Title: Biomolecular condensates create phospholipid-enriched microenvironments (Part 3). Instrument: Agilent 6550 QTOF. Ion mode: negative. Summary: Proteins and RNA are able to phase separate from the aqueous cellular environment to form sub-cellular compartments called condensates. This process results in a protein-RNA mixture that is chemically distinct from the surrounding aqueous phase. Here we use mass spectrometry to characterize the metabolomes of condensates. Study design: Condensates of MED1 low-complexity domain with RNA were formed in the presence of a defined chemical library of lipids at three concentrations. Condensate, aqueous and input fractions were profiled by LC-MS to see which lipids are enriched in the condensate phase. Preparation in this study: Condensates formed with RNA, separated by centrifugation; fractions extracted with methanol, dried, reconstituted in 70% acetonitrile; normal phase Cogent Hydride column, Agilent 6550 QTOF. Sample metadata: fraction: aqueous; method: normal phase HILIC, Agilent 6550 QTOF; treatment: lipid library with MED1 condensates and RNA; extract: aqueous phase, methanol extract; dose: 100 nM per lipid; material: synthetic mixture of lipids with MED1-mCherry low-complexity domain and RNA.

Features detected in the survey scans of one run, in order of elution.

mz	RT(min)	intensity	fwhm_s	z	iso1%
253.999	26.04	5.6e3	6	-	-
154.063	26.05	9.8e3	74	-	-
343.005	26.05	7.4e3	22	-	-
444.109	26.05	6.5e3	10	-	-
366.014	26.05	5.9e3	7	-	-
308.194	26.07	1.1e4	77	-	-
165.020	26.07	8.4e3	7	-	-
269.002	26.07	6.7e3	11	-	-
281.040	26.09	9.0e3	23	-	-
212.137	26.09	7.7e3	34	-	-
935.201	26.10	1.8e4	148	-	-
349.057	26.10	1.6e4	165	-	-
100.012	26.10	9.9e3	43	-	-
139.998	26.10	6.8e3	17	-	-
145.038	26.12	1.9e4	17	-	-
957.183	26.12	1.4e4	61	-	-
222.019	26.12	8.2e3	16	-	-
326.991	26.14	1.2e4	68	-	-
348.057	26.14	7.0e3	18	-	-
239.033	26.15	1.7e4	165	-	-
341.009	26.15	1.4e4	135	-	-
276.168	26.15	9.5e3	87	-	-
289.031	26.15	9.2e3	51	-	-
308.106	26.15	7.0e3	8	-	-
145.049	26.17	1.6e4	19	-	-
157.061	26.17	7.6e3	27	-	-
226.992	26.19	1.5e4	37	-	-
955.224	26.19	1.0e4	52	-	-
143.035	26.19	7.6e3	18	-	-
259.079	26.20	9.1e3	49	-	-
213.149	26.20	7.5e3	33	-	-
387.083	26.20	6.7e3	11	-	-
162.043	26.22	1.0e4	64	-	-
445.106	26.22	8.6e3	21	-	-
179.016	26.22	8.6e3	18	-	-
208.995	26.24	1.1e4	61	-	-
288.034	26.24	1.1e4	86	-	-
201.023	26.24	8.1e3	11	-	-
421.105	26.24	7.5e3	20	-	-
227.163	26.24	6.8e3	31	-	-
270.142	26.25	7.4e3	7	-	-
103.039	26.27	8.6e3	37	-	-
289.219	26.29	1.1e4	10	-	-
201.026	26.29	7.4e3	6	-	-
176.999	26.30	1.1e4	24	-	-
197.023	26.30	9.4e3	51	-	-
255.124	26.30	7.8e3	45	-	-
158.940	26.32	1.2e4	73	-	-
192.992	26.32	9.7e3	8	-	-
173.081	26.32	8.4e3	43	-	-
376.987	26.32	7.8e3	43	-	-
206.015	26.34	9.8e3	51	-	-
325.195	26.34	9.3e3	37	-	-
295.181	26.34	8.2e3	33	-	-
351.020	26.34	8.0e3	7	-	-
641.152	26.35	2.2e4	167	-	-
650.102	26.35	8.6e3	35	-	-
204.033	26.35	7.6e3	19	-	-
280.040	26.35	7.3e3	8	-	-
351.047	26.37	1.0e4	16	-	-
208.032	26.37	9.0e3	32	-	-
328.084	26.39	1.0e4	53	-	-
87.009	26.39	9.8e3	56	-	-
161.936	26.39	7.3e3	28	-	-
248.040	26.40	9.1e3	44	-	-
308.106	26.40	7.2e3	11	-	-
115.004	26.42	8.9e3	46	-	-
234.083	26.43	9.4e3	12	-	-
406.095	26.43	7.7e3	25	-	-
348.056	26.43	7.6e3	7	-	-
133.011	26.45	1.5e4	165	-	-
145.014	26.47	1.1e4	60	-	-
420.110	26.47	9.7e3	44	-	-
431.091	26.47	8.2e3	30	-	-
335.045	26.48	1.5e4	157	-	-
188.025	26.48	1.5e4	142	-	-
351.041	26.48	9.5e3	16	-	-
143.035	26.48	7.8e3	6	-	-
387.083	26.48	7.2e3	7	-	-
235.161	26.50	1.4e4	117	-	-
358.997	26.50	7.9e3	64	-	-
326.992	26.52	1.2e4	68	-	-
421.105	26.52	9.1e3	12	-	-
230.988	26.52	8.5e3	49	-	-
465.112	26.52	8.1e3	39	-	-
367.176	26.53	8.3e3	19	-	-
157.061	26.53	7.8e3	15	-	-
231.049	26.55	1.2e4	111	-	-
445.106	26.55	8.3e3	14	-	-
633.186	26.57	1.4e4	104	-	-
197.081	26.57	1.3e4	110	-	-
309.034	26.57	1.2e4	69	-	-
179.016	26.57	8.7e3	18	-	-
235.096	26.57	8.2e3	11	-	-
353.031	26.57	7.6e3	6	-	-
113.989	26.60	1.0e4	61	-	-
287.036	26.60	8.6e3	9	-	-
280.043	26.60	7.8e3	12	-	-
185.155	26.62	1.5e4	143	-	-
55.018	26.62	1.0e4	71	-	-
259.002	26.62	9.0e3	56	-	-
235.134	26.62	9.0e3	11	-	-
165.020	26.65	9.7e3	18	-	-
180.991	26.70	1.0e4	78	-	-
431.091	26.70	8.5e3	10	-	-
159.066	26.72	1.5e4	178	-	-
115.076	26.72	1.1e4	89	-	-
223.012	26.72	1.0e4	64	-	-
129.092	26.73	1.4e4	167	-	-
205.023	26.73	1.0e4	36	-	-
100.012	26.73	9.5e3	18	-	-
249.185	26.75	1.0e4	87	-	-
249.035	26.75	9.2e3	23	-	-
1035.992	26.77	1.8e4	174	-	-
465.113	26.78	9.1e3	7	-	-
933.243	26.80	1.3e4	120	-	-
308.999	26.80	1.0e4	75	-	-
347.168	26.85	9.1e3	74	-	-
316.044	26.86	9.2e3	14	-	-
279.160	26.88	1.1e4	88	-	-
328.084	26.88	8.7e3	5	-	-
339.180	26.93	9.7e3	18	-	-
132.014	26.93	9.4e3	78	-	-
212.981	26.95	1.1e4	98	-	-
151.076	26.95	1.0e4	98	-	-
130.994	26.96	1.9e4	22	-	-
180.991	26.96	9.6e3	12	-	-
177.016	26.98	2.0e4	152	-	-
325.196	26.98	9.5e3	23	-	-
206.014	26.98	9.2e3	10	-	-
234.082	27.01	1.0e4	14	-	-
176.999	27.03	1.1e4	19	-	-
351.045	27.03	1.1e4	16	-	-
628.140	27.03	1.0e4	68	-	-
275.056	27.06	1.2e4	85	-	-
289.241	27.06	1.2e4	15	-	-
207.010	27.06	1.1e4	84	-	-
208.995	27.06	1.1e4	18	-	-
406.095	27.06	8.9e3	9	-	-
187.063	27.08	1.1e4	80	-	-
209.154	27.15	1.1e4	103	-	-
347.003	27.16	9.6e3	8	-	-
295.155	27.18	1.3e4	150	-	-
202.999	27.20	1.0e4	14	-	-
115.040	27.25	1.2e4	13	-	-
294.984	27.25	1.2e4	132	-	-
155.071	27.33	1.1e4	11	-	-
115.076	27.36	1.1e4	12	-	-
636.085	27.41	1.0e4	85	-	-
141.092	27.44	1.3e4	109	-	-
145.014	27.44	1.1e4	32	-	-
275.056	27.46	1.1e4	8	-	-
942.211	27.49	1.2e4	116	-	-
256.236	27.54	1.2e4	111	-	-
120.035	27.58	1.5e4	181	-	-
157.089	27.63	1.3e4	105	-	-
231.050	27.64	1.2e4	27	-	-
294.983	27.74	1.2e4	14	-	-
972.139	27.77	1.2e4	105	-	-
145.014	27.79	1.2e4	11	-	-
235.162	27.84	1.1e4	9	-	-
326.993	27.87	1.2e4	20	-	-
289.253	27.89	1.4e4	8	-	-
636.085	28.02	1.1e4	5	-	-
294.984	28.07	1.3e4	10	-	-
192.030	28.12	2.4e4	8	-	-
257.139	28.16	1.4e4	172	-	-
972.138	28.24	1.4e4	39	-	-
185.155	28.27	1.3e4	15	-	-
345.999	28.37	1.4e4	30	-	-
192.015	28.39	1.6e4	11	-	-
177.014	28.40	1.8e4	31	-	-
341.009	28.42	1.2e4	11	-	-
303.055	28.45	1.2e4	13	-	-
188.025	28.47	1.2e4	14	-	-
120.035	28.47	1.2e4	9	-	-
192.016	28.54	1.6e4	7	-	-
130.994	28.57	1.9e4	14	-	-
399.200	28.62	1.3e4	4	-	-
237.147	28.64	1.3e4	11	-	-
194.090	28.75	1.5e4	5	-	-
972.139	28.75	1.2e4	12	-	-
289.252	28.77	1.6e4	17	-	-
120.035	28.87	1.4e4	7	-	-
